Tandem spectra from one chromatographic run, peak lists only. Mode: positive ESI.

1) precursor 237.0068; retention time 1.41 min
Peak m/z,norm. int.
119.035,0.306
155.974,0.259
165.027,1.000
172.031,0.424
183.009,0.294
183.032,0.706
196.923,0.247
199.034,0.259
201.035,0.235
203.024,0.341
209.012,0.506
219.052,0.365
227.022,0.647
235.047,0.365

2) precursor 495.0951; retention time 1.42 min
Peak m/z,norm. int.
147.012,0.096
165.019,0.082
165.112,0.068
183.034,0.055
224.099,0.057
227.022,0.130
245.031,0.253
246.039,0.112
263.043,0.075
343.053,0.083
361.061,1.000
362.062,0.186
363.062,0.125
452.991,0.057

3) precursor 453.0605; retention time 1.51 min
Peak m/z,norm. int.
162.048,0.106
174.024,0.204
202.024,0.111
218.012,0.161
228.060,0.159
238.042,0.179
256.049,0.237
264.018,0.358
282.028,0.819
283.031,0.224
300.039,0.166
328.109,0.106
358.428,0.103
453.063,1.000

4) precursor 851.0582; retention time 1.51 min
Peak m/z,norm. int.
230.043,1.000
231.049,0.166
232.056,0.051
233.086,0.051
457.080,0.060
464.053,0.051
527.045,0.061
616.460,0.053
644.013,0.113
645.008,0.091
663.054,0.056
698.056,0.091
724.047,0.055
769.991,0.051

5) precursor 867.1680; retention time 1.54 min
Peak m/z,norm. int.
202.019,0.128
220.028,0.091
246.007,0.157
264.018,0.302
282.029,0.560
283.030,0.139
300.035,0.279
453.060,1.000
454.027,0.094
454.060,0.196
455.064,0.081
471.071,0.508
660.114,0.190
661.119,0.113

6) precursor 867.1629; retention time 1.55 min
Peak m/z,norm. int.
202.011,0.100
220.032,0.128
246.010,0.075
256.053,0.124
264.015,0.177
264.056,0.074
282.028,0.621
300.041,0.157
453.058,1.000
454.065,0.100
471.070,0.247
472.072,0.070
660.115,0.380
661.112,0.094

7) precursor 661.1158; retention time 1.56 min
Peak m/z,norm. int.
208.062,0.092
220.030,0.062
238.035,0.072
246.010,0.063
256.050,0.075
264.018,0.385
273.024,0.102
282.031,0.583
283.033,0.129
300.038,0.061
453.059,1.000
454.060,0.145
471.068,0.390
472.074,0.073

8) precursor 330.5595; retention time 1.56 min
Peak m/z,norm. int.
144.044,0.264
149.060,0.243
162.056,0.824
163.058,0.164
190.044,0.164
208.058,0.185
236.028,0.155
238.045,0.149
254.031,0.161
256.052,0.140
264.018,0.334
282.027,1.000
283.032,0.149
300.032,0.310

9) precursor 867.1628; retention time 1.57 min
Peak m/z,norm. int.
202.018,0.077
254.034,0.106
264.017,0.276
282.030,0.789
283.028,0.108
300.040,0.120
453.061,1.000
454.068,0.222
471.070,0.371
472.081,0.080
556.525,0.079
660.067,0.084
660.121,0.250
661.129,0.081

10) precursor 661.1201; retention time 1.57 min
Peak m/z,norm. int.
220.027,0.105
228.056,0.106
238.034,0.096
246.005,0.111
252.024,0.078
264.017,0.238
282.029,0.523
300.042,0.105
453.062,1.000
454.067,0.165
471.070,0.189
472.039,0.084
472.080,0.114
494.082,0.083

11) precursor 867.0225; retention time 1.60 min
Peak m/z,norm. int.
220.025,0.202
238.041,0.340
246.009,0.192
264.021,0.192
282.029,1.000
283.032,0.292
300.042,0.141
453.062,0.564
454.062,0.231
472.526,0.138
556.517,0.321
602.021,0.167
660.111,0.449
867.021,0.766

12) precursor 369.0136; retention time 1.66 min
Peak m/z,norm. int.
137.996,0.586
175.011,0.500
215.188,0.672
229.078,0.741
247.931,0.741
274.931,0.500
278.163,0.569
313.059,0.759
339.214,0.724
343.163,0.569
350.728,1.000
358.174,0.500
360.014,0.707
369.016,0.500

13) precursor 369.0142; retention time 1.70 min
Peak m/z,norm. int.
109.101,0.611
149.134,0.500
176.038,0.574
180.786,0.555
180.976,0.592
236.974,0.518
269.940,0.574
302.985,0.592
318.972,0.592
339.006,1.000
348.003,0.555
348.733,0.592
358.002,0.796
360.016,0.592

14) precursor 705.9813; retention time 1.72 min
Peak m/z,norm. int.
83.023,0.129
84.961,0.075
88.110,0.107
167.995,0.069
263.960,0.069
393.975,0.165
564.014,0.066
602.027,0.169
603.030,0.073
622.012,0.083
644.011,1.000
645.007,0.184
677.988,0.079
705.979,0.542

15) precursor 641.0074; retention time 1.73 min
Peak m/z,norm. int.
164.966,0.086
172.002,0.111
331.946,0.089
372.381,0.089
376.938,0.091
435.981,0.105
517.996,0.144
540.000,0.089
562.009,0.089
582.021,0.222
602.021,1.000
603.025,0.224
617.987,0.186
641.007,0.795

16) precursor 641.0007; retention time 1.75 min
Peak m/z,norm. int.
325.033,0.039
337.983,0.040
377.977,0.040
477.996,0.049
518.013,0.063
539.999,0.040
561.997,0.048
582.017,0.170
583.034,0.042
602.024,0.291
603.020,0.073
617.960,0.047
637.979,0.050
641.005,1.000

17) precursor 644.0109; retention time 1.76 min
Peak m/z,norm. int.
269.978,0.015
287.949,0.019
332.941,0.014
414.956,0.015
433.986,0.015
582.024,0.025
602.022,0.148
603.013,0.020
603.030,0.022
640.937,0.023
641.007,0.177
641.500,0.093
642.007,0.022
644.009,1.000

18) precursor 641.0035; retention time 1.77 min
Peak m/z,norm. int.
185.947,0.083
270.001,0.093
274.926,0.104
331.956,0.086
333.955,0.109
502.001,0.106
539.995,0.096
562.002,0.122
582.016,0.161
584.029,0.098
601.926,0.098
602.015,0.694
603.024,0.109
641.007,1.000

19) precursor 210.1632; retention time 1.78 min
Peak m/z,norm. int.
91.972,0.242
95.057,0.806
112.072,0.234
112.087,1.000
134.014,0.169
149.066,0.234
153.073,0.161
158.093,0.145
164.090,0.210
176.983,0.145
193.084,0.242
204.975,0.403

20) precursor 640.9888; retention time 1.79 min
Peak m/z,norm. int.
187.041,0.114
319.005,0.114
383.015,0.129
455.989,0.271
479.986,0.118
510.442,0.114
521.989,0.114
539.996,0.154
541.010,0.139
562.017,0.118
602.024,1.000
603.024,0.218
617.970,0.307
637.962,0.178

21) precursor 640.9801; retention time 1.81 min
Peak m/z,norm. int.
123.996,0.094
152.996,0.116
246.924,0.106
312.989,0.097
318.001,0.128
518.008,0.303
521.997,0.119
538.013,0.100
539.998,0.156
542.008,0.109
582.005,0.141
602.022,1.000
603.011,0.094
638.004,0.100

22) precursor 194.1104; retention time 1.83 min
Peak m/z,norm. int.
135.043,1.000
172.971,0.181
177.005,0.330
177.029,0.170
178.038,0.266

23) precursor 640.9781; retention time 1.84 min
Peak m/z,norm. int.
154.106,0.095
168.010,0.089
204.971,0.175
254.924,0.117
287.953,0.138
393.969,0.111
418.955,0.095
522.005,0.151
540.016,0.132
562.002,0.135
582.009,0.175
583.031,0.102
599.956,0.092
602.022,1.000

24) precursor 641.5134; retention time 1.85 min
Peak m/z,norm. int.
232.124,0.068
297.354,0.098
331.957,0.100
333.947,0.071
455.990,0.091
518.001,0.075
540.016,0.075
561.997,0.085
582.010,0.207
601.910,0.073
602.018,0.820
603.024,0.091
639.970,0.073
641.506,1.000

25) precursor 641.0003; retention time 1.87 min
Peak m/z,norm. int.
244.944,0.030
267.981,0.041
271.062,0.031
455.989,0.076
518.009,0.038
540.012,0.036
562.019,0.032
582.018,0.035
602.025,0.441
603.020,0.047
613.615,0.033
622.353,0.032
637.975,0.052
641.002,1.000

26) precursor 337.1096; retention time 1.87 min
Peak m/z,norm. int.
86.097,0.053
158.058,0.055
246.017,0.042
252.134,0.042
256.053,0.064
263.030,0.040
270.715,0.038
294.966,0.042
307.144,0.062
310.908,0.035
325.224,0.040
337.106,1.000

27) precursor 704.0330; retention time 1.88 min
Peak m/z,norm. int.
167.033,0.108
213.179,0.115
307.970,0.094
312.901,0.108
348.328,0.125
362.964,0.115
435.989,0.101
549.985,0.108
597.971,0.121
602.022,0.098
622.034,0.242
644.014,1.000
645.026,0.104
685.976,0.098

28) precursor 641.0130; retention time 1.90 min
Peak m/z,norm. int.
80.948,0.101
149.945,0.093
199.107,0.119
215.082,0.099
269.940,0.107
270.930,0.116
393.970,0.101
455.990,0.173
538.015,0.134
582.020,0.164
602.024,1.000
603.013,0.325
603.055,0.101
613.333,0.096

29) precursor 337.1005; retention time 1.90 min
Peak m/z,norm. int.
91.038,0.058
95.061,0.081
120.012,0.061
125.045,0.072
196.119,0.072
215.022,0.061
222.076,0.061
223.143,0.094
245.111,0.061
252.923,0.058
260.969,0.067
277.203,0.061
331.215,0.103
337.103,1.000

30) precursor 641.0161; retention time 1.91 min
Peak m/z,norm. int.
435.976,0.187
437.972,0.106
518.001,0.299
538.009,0.207
539.999,0.138
542.002,0.175
562.013,0.112
577.970,0.109
597.959,0.106
602.026,1.000
603.025,0.169
603.067,0.103
619.986,0.138
622.029,0.204

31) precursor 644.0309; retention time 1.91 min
Peak m/z,norm. int.
204.972,0.085
250.000,0.112
251.948,0.083
270.919,0.077
374.999,0.077
391.969,0.079
455.986,0.126
562.006,0.116
602.023,0.639
603.022,0.133
641.001,1.000
641.505,0.309
642.009,0.081
642.519,0.097

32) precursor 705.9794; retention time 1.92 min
Peak m/z,norm. int.
200.969,0.053
269.972,0.053
369.974,0.053
373.972,0.053
412.965,0.055
483.111,0.062
518.027,0.068
582.003,0.074
602.013,0.252
622.026,0.062
644.007,1.000
645.009,0.121
646.029,0.057
705.983,0.375

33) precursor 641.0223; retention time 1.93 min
Peak m/z,norm. int.
214.999,0.124
248.989,0.215
311.938,0.134
316.942,0.138
331.955,0.124
458.989,0.117
519.986,0.124
562.010,0.180
580.981,0.124
582.006,0.208
601.955,0.145
602.022,1.000
617.965,0.173
637.978,0.117

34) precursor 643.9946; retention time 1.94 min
Peak m/z,norm. int.
371.964,0.073
435.970,0.071
455.983,0.080
518.003,0.071
540.007,0.095
542.022,0.097
582.016,0.157
601.937,0.080
602.025,0.672
622.025,0.142
637.977,0.080
641.003,1.000
641.508,0.417
642.005,0.122

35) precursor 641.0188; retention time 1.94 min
Peak m/z,norm. int.
254.930,0.116
332.945,0.114
334.932,0.078
371.979,0.069
435.978,0.097
456.008,0.091
518.001,0.187
540.003,0.078
543.359,0.071
562.013,0.203
582.012,0.259
597.951,0.071
602.027,1.000
602.996,0.088

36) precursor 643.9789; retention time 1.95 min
Peak m/z,norm. int.
274.934,0.080
373.930,0.069
393.980,0.084
477.983,0.072
518.006,0.102
562.021,0.085
582.025,0.173
602.023,0.755
603.024,0.109
618.997,0.069
634.887,0.071
641.005,1.000
641.507,0.629
642.008,0.134

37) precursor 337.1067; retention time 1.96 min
Peak m/z,norm. int.
86.096,0.082
209.982,0.060
211.144,0.060
249.032,0.070
251.042,0.065
256.938,0.091
276.022,0.084
288.113,0.055
292.955,0.062
309.168,0.062
319.665,0.120
331.211,0.062
334.149,0.094
337.106,1.000

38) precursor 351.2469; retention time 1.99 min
Peak m/z,norm. int.
93.035,0.195
113.049,0.135
185.021,0.151
202.191,0.173
206.118,1.000
207.124,0.200
233.024,0.157
240.055,0.178
244.094,0.151
288.901,0.162
306.181,0.205
337.174,0.162
342.661,0.184
351.251,0.535

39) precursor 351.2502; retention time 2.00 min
Peak m/z,norm. int.
107.046,0.087
128.106,0.138
157.138,0.060
169.954,0.046
206.119,1.000
207.115,0.077
223.100,0.051
247.929,0.060
262.201,0.046
320.071,0.046
332.158,0.054
333.215,0.056
344.112,0.060
351.247,0.383

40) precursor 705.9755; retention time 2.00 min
Peak m/z,norm. int.
182.023,0.094
250.110,0.097
383.078,0.100
403.035,0.094
409.110,0.115
575.967,0.097
602.031,0.457
622.024,0.103
644.013,1.000
645.018,0.150
646.011,0.192
685.954,0.145
685.993,0.130
705.984,0.501

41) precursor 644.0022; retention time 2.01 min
Peak m/z,norm. int.
309.944,0.068
373.962,0.052
415.971,0.053
455.986,0.061
459.978,0.056
518.015,0.063
562.009,0.101
582.010,0.144
602.020,0.431
603.023,0.165
641.002,1.000
641.501,0.225
641.957,0.053
642.010,0.143

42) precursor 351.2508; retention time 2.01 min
Peak m/z,norm. int.
112.110,0.048
128.110,0.087
143.120,0.047
149.057,0.047
175.938,0.047
191.922,0.048
192.010,0.047
206.118,1.000
207.124,0.123
210.903,0.045
223.142,0.047
317.659,0.071
349.005,0.050
351.249,0.211

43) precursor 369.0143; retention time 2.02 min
Peak m/z,norm. int.
157.073,0.414
165.002,0.322
206.999,0.368
238.057,0.437
242.935,0.299
252.805,0.563
254.920,0.506
290.000,0.368
305.944,0.322
313.942,0.563
318.994,0.437
339.008,0.299
341.057,0.644
349.004,1.000

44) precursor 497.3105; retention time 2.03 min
Peak m/z,norm. int.
98.094,0.061
155.118,0.071
177.101,0.059
185.155,0.069
205.046,0.078
255.975,0.069
268.931,0.064
303.175,0.099
351.266,0.083
374.862,0.069
377.253,0.066
442.250,0.059
495.193,0.085
497.310,1.000

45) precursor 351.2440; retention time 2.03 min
Peak m/z,norm. int.
107.048,0.070
178.091,0.066
206.116,1.000
207.115,0.115
207.954,0.068
245.943,0.066
247.927,0.155
250.933,0.066
278.207,0.070
281.128,0.080
306.959,0.066
332.142,0.096
338.991,0.096
351.247,0.391

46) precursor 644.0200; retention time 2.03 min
Peak m/z,norm. int.
247.931,0.084
371.962,0.112
415.974,0.073
540.009,0.084
582.003,0.073
602.021,0.695
603.027,0.122
604.967,0.075
639.972,0.081
640.936,0.094
641.003,1.000
641.201,0.082
641.504,0.088
642.010,0.075

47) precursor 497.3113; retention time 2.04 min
Peak m/z,norm. int.
112.093,0.055
136.078,0.055
206.048,0.065
218.141,0.055
283.018,0.055
304.171,0.059
351.284,0.087
356.076,0.053
377.256,0.195
388.034,0.069
398.907,0.059
412.833,0.071
482.187,0.071
497.309,1.000

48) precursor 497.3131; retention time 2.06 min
Peak m/z,norm. int.
135.011,0.105
143.051,0.084
147.039,0.105
204.102,0.105
236.061,0.078
263.143,0.089
269.002,0.081
360.220,0.100
377.257,0.138
378.258,0.130
389.021,0.076
415.140,0.086
456.184,0.073
497.312,1.000

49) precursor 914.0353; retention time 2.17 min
Peak m/z,norm. int.
293.014,1.000
294.015,0.114
295.007,0.166
333.018,0.068
474.056,0.070
488.459,0.074
519.237,0.072
552.981,0.068
571.927,0.070
622.023,0.088
639.609,0.070
643.999,0.155
674.579,0.074
706.088,0.074

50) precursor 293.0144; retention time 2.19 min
Peak m/z,norm. int.
86.019,0.034
105.030,0.046
147.112,0.036
172.095,0.029
193.033,0.034
198.127,0.040
201.127,0.039
208.971,0.052
242.950,0.031
259.083,0.055
271.104,0.044
275.191,0.040
291.129,0.044
293.011,1.000

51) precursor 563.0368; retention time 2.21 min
Peak m/z,norm. int.
133.106,0.052
213.973,0.052
271.033,0.099
293.013,1.000
294.017,0.204
295.012,0.173
311.031,0.091
313.003,0.052
326.998,0.053
345.001,0.058
363.011,0.076
363.969,0.050
390.144,0.050
560.626,0.053

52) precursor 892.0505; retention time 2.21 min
Peak m/z,norm. int.
156.011,0.127
157.015,0.022
212.914,0.031
245.938,0.032
271.032,0.495
272.034,0.117
273.028,0.067
274.034,0.026
384.011,0.023
477.986,0.037
540.009,0.032
622.028,1.000
623.025,0.090
624.042,0.033

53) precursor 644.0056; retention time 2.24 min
Peak m/z,norm. int.
246.985,0.023
272.043,0.030
298.974,0.023
311.955,0.023
373.965,0.028
392.447,0.027
526.136,0.023
602.030,0.200
603.023,0.032
637.981,0.027
641.010,0.223
641.503,0.066
641.999,0.028
644.008,1.000

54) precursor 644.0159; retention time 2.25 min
Peak m/z,norm. int.
207.956,0.051
246.921,0.043
268.943,0.043
287.944,0.049
501.992,0.060
518.010,0.070
542.009,0.060
582.013,0.087
602.020,0.246
637.977,0.053
640.997,0.419
641.441,0.051
641.494,0.077
644.011,1.000

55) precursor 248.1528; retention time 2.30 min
Peak m/z,norm. int.
91.054,0.045
112.112,0.122
113.068,0.049
119.049,0.082
129.140,0.072
155.118,0.402
210.066,0.095
212.178,0.071
225.091,1.000
226.092,0.180
227.145,0.134
229.203,0.476
240.140,0.105
248.152,0.913

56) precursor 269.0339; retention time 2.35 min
Peak m/z,norm. int.
107.049,0.154
121.066,0.488
149.059,0.283
159.034,0.311
172.147,0.106
185.055,0.119
186.044,0.218
195.054,0.498
205.035,0.136
209.035,0.126
211.033,0.102
223.030,0.348
241.037,1.000
247.054,0.164

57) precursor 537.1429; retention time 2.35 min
Peak m/z,norm. int.
161.029,0.034
187.007,0.124
205.017,0.398
206.027,0.036
223.029,0.761
241.038,0.870
242.041,0.088
259.049,0.147
371.080,0.930
372.084,0.235
389.092,1.000
390.096,0.137
391.100,0.047
412.109,0.058

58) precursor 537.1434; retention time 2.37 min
Peak m/z,norm. int.
187.006,0.185
205.017,0.404
209.008,0.044
223.028,0.902
224.032,0.083
241.039,1.000
242.042,0.109
259.051,0.290
371.033,0.083
371.081,0.690
372.084,0.311
389.091,0.915
390.094,0.216
391.092,0.047

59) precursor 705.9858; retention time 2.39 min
Peak m/z,norm. int.
262.899,0.087
281.019,0.093
290.953,0.105
303.082,0.078
547.646,0.099
550.036,0.139
612.983,0.081
622.026,0.081
644.015,1.000
645.000,0.099
645.043,0.084
688.759,0.084
703.281,0.096
705.984,0.392

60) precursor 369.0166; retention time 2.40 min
Peak m/z,norm. int.
187.002,0.941
213.047,0.726
223.032,0.961
241.041,1.000
246.116,0.745
247.931,0.902
287.998,0.647
297.972,0.686
329.001,0.980
345.224,0.726
350.000,0.667
351.964,0.863
358.010,1.000
360.007,0.745

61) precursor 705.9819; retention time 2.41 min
Peak m/z,norm. int.
98.978,0.062
283.043,0.064
317.096,0.064
397.026,0.079
419.050,0.071
458.896,0.067
475.996,0.064
477.999,0.064
480.087,0.091
602.028,0.089
622.035,0.160
644.010,1.000
645.004,0.177
705.989,0.266

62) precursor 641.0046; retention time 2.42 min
Peak m/z,norm. int.
120.971,0.080
128.045,0.099
227.932,0.080
243.942,0.080
291.009,0.083
373.960,0.087
455.981,0.101
504.058,0.113
540.007,0.146
562.001,0.104
581.990,0.087
601.870,0.113
602.025,1.000
641.004,0.953

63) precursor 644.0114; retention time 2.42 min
Peak m/z,norm. int.
309.991,0.035
329.012,0.035
393.974,0.033
455.995,0.037
582.013,0.101
602.020,0.168
603.006,0.033
614.766,0.034
622.026,0.047
641.008,0.245
641.248,0.038
641.504,0.092
642.001,0.035
644.016,1.000

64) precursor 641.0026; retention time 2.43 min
Peak m/z,norm. int.
185.951,0.083
186.968,0.071
245.938,0.090
289.944,0.121
331.955,0.067
333.751,0.073
374.842,0.065
540.027,0.083
542.004,0.067
582.035,0.165
602.018,0.508
603.034,0.119
622.037,0.079
641.003,1.000

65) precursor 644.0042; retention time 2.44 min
Peak m/z,norm. int.
231.059,0.028
311.934,0.027
353.960,0.039
460.980,0.027
517.995,0.030
540.012,0.039
562.023,0.025
582.009,0.032
602.019,0.259
622.033,0.025
636.654,0.031
641.001,0.332
641.506,0.068
644.010,1.000

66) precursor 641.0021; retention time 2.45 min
Peak m/z,norm. int.
75.043,0.067
146.002,0.062
288.929,0.062
352.915,0.062
481.982,0.065
484.513,0.062
503.994,0.077
517.993,0.098
542.004,0.074
562.009,0.120
582.005,0.172
602.016,0.543
603.024,0.167
641.005,1.000

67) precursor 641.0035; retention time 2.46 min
Peak m/z,norm. int.
213.120,0.273
236.894,0.062
250.921,0.061
297.189,0.072
311.953,0.077
327.967,0.073
353.957,0.064
582.011,0.106
602.023,0.323
603.030,0.094
617.964,0.088
622.028,0.062
639.368,0.158
640.997,1.000

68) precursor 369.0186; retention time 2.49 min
Peak m/z,norm. int.
120.978,0.479
229.157,0.479
231.981,0.549
247.935,0.690
263.939,0.521
270.946,0.507
301.095,0.549
333.949,0.493
348.007,1.000
349.005,0.704
353.361,0.507
355.966,0.634
360.015,0.930
367.183,0.493

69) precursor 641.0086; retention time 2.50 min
Peak m/z,norm. int.
213.127,0.320
373.938,0.084
395.987,0.104
405.256,0.084
518.007,0.132
540.011,0.111
541.997,0.107
562.005,0.135
574.640,0.100
582.022,0.246
602.019,0.768
603.027,0.104
637.971,0.146
641.003,1.000

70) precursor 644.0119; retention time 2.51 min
Peak m/z,norm. int.
297.979,0.054
313.035,0.060
420.183,0.036
455.992,0.038
499.491,0.041
562.013,0.070
602.021,0.252
602.983,0.038
603.023,0.072
640.857,0.048
641.002,0.533
641.503,0.175
642.007,0.064
644.010,1.000

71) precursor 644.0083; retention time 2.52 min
Peak m/z,norm. int.
210.920,0.041
213.120,0.060
243.937,0.042
290.925,0.044
499.993,0.048
507.284,0.047
539.997,0.047
542.011,0.043
582.027,0.078
602.019,0.221
607.230,0.041
641.004,0.583
641.498,0.184
644.008,1.000

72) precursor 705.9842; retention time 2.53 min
Peak m/z,norm. int.
187.108,0.066
245.140,0.049
324.106,0.057
346.195,0.068
349.966,0.063
553.957,0.049
602.025,0.070
610.970,0.059
621.236,0.049
622.021,0.110
641.009,0.065
644.007,1.000
645.029,0.083
704.011,0.059

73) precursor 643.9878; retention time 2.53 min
Peak m/z,norm. int.
455.992,0.063
517.993,0.043
539.957,0.047
540.020,0.045
552.423,0.073
579.965,0.043
582.019,0.056
582.054,0.051
602.024,0.311
603.024,0.108
641.004,1.000
641.356,0.062
641.504,0.193
642.005,0.094

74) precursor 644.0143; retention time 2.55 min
Peak m/z,norm. int.
345.951,0.017
393.969,0.026
453.078,0.019
518.007,0.026
582.007,0.024
602.026,0.136
603.029,0.036
640.906,0.019
641.001,0.276
641.071,0.023
641.509,0.092
641.814,0.022
642.010,0.033
644.009,1.000

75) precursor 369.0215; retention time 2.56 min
Peak m/z,norm. int.
119.005,0.364
132.098,0.390
155.159,0.416
177.053,0.506
182.971,0.390
231.953,0.390
244.925,0.364
247.936,1.000
274.936,0.377
297.996,0.377
327.959,0.545
336.252,0.377
357.406,0.442
362.174,0.403

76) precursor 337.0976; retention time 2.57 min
Peak m/z,norm. int.
82.018,0.631
98.062,0.737
143.945,0.684
192.168,0.605
192.890,0.790
209.032,0.710
214.102,0.869
222.031,1.000
228.894,0.605
244.094,0.684
267.075,0.631
295.926,0.710
307.908,0.631
319.179,0.790

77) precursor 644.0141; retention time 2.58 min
Peak m/z,norm. int.
337.999,0.023
415.970,0.027
455.982,0.025
471.947,0.026
522.008,0.026
540.998,0.028
582.052,0.026
602.024,0.198
603.017,0.042
641.001,0.458
641.294,0.031
641.507,0.095
642.010,0.043
644.011,1.000

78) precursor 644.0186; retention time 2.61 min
Peak m/z,norm. int.
222.979,0.029
245.945,0.042
329.953,0.028
542.008,0.032
562.008,0.041
582.028,0.048
602.018,0.202
603.025,0.052
635.219,0.029
641.006,0.288
641.503,0.080
641.539,0.038
641.997,0.036
644.009,1.000

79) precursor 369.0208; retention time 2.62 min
Peak m/z,norm. int.
193.988,0.556
207.057,0.629
234.007,0.519
241.041,0.685
263.958,0.574
268.187,0.944
290.929,0.537
321.106,1.000
324.132,0.722
326.153,0.519
348.726,0.648
349.015,0.629
358.020,0.519
367.096,0.593

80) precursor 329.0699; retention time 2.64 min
Peak m/z,norm. int.
130.086,0.110
149.059,0.148
164.998,0.135
169.017,0.139
175.008,0.132
187.099,0.110
211.026,0.148
213.159,0.165
227.176,0.113
229.039,0.590
283.775,0.113
312.266,0.126
327.033,0.210
329.066,1.000

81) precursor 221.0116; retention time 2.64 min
Peak m/z,norm. int.
84.961,0.493
90.980,0.338
119.000,0.338
124.966,0.286
133.002,0.312
140.038,0.597
150.984,0.325
151.002,0.377
174.106,0.480
186.114,0.325
187.030,0.714
210.963,0.442
211.029,1.000
221.011,0.636

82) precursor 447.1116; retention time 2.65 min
Peak m/z,norm. int.
138.951,0.093
139.042,0.081
211.023,0.117
229.040,0.459
230.043,0.131
233.153,0.102
247.047,0.095
306.182,0.090
311.058,0.148
329.070,1.000
330.078,0.421
347.973,0.076
352.085,0.076
445.049,0.079

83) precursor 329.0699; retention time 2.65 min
Peak m/z,norm. int.
112.080,0.104
129.966,0.110
151.007,0.130
151.038,0.087
163.074,0.130
181.018,0.096
187.022,0.085
229.038,0.248
230.136,0.085
246.020,0.090
247.061,0.085
307.012,0.099
311.057,0.144
329.069,1.000

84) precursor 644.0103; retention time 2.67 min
Peak m/z,norm. int.
349.145,0.026
355.963,0.034
373.957,0.023
446.722,0.022
562.019,0.023
583.089,0.027
602.026,0.125
603.014,0.051
617.960,0.023
641.003,0.361
641.524,0.119
641.737,0.027
642.006,0.033
644.012,1.000

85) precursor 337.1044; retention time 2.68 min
Peak m/z,norm. int.
86.058,0.070
128.068,0.194
170.122,0.066
180.999,0.055
195.052,0.051
205.097,0.404
207.102,0.103
223.140,0.048
250.979,0.048
261.124,0.072
284.034,0.051
317.146,0.051
335.094,0.055
337.105,1.000

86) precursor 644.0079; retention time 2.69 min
Peak m/z,norm. int.
269.937,0.041
289.962,0.038
296.945,0.050
344.152,0.045
496.716,0.036
515.367,0.037
562.019,0.043
582.010,0.092
602.025,0.332
603.006,0.059
622.026,0.043
641.004,0.544
641.514,0.159
644.010,1.000

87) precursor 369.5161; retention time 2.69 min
Peak m/z,norm. int.
144.990,0.597
243.928,0.492
245.944,0.492
247.936,0.821
313.946,0.896
336.680,0.478
339.002,0.582
348.427,0.567
348.995,0.791
351.002,0.746
351.102,0.612
355.953,1.000
358.009,0.776
360.733,0.522

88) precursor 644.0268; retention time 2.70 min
Peak m/z,norm. int.
139.176,0.081
186.968,0.078
223.976,0.071
269.160,0.071
320.657,0.086
540.008,0.097
561.999,0.166
582.032,0.135
602.026,0.639
604.025,0.083
641.002,1.000
641.310,0.074
641.507,0.401
642.005,0.095

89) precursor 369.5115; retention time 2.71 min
Peak m/z,norm. int.
122.024,0.644
145.090,0.521
147.036,0.589
149.069,0.589
185.952,0.658
247.924,0.548
347.786,0.589
348.731,0.562
349.005,1.000
350.016,0.548
355.950,0.699
358.007,0.534
360.043,0.630
362.114,0.644

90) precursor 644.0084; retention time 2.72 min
Peak m/z,norm. int.
194.932,0.044
269.940,0.045
290.932,0.051
371.972,0.055
415.076,0.041
435.974,0.042
573.566,0.042
582.015,0.043
602.016,0.337
603.026,0.052
641.009,0.218
641.504,0.158
642.003,0.056
644.012,1.000

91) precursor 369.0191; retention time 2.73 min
Peak m/z,norm. int.
165.199,0.479
237.044,0.452
247.904,0.507
247.933,0.493
269.936,0.644
338.657,0.603
339.215,0.534
348.003,0.712
348.258,0.548
348.737,0.493
348.756,0.534
349.011,1.000
355.029,0.575
369.015,0.534

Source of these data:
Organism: Homo sapiens
Acquired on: impact
Preparation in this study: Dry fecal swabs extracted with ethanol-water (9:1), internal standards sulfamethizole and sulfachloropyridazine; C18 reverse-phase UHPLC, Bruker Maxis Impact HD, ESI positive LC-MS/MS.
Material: feces
Clinical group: healthy
Time: day 24
Extract: ethanol-water (9:1)
Method: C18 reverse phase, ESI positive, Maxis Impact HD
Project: Malawi Legume Study
Accession: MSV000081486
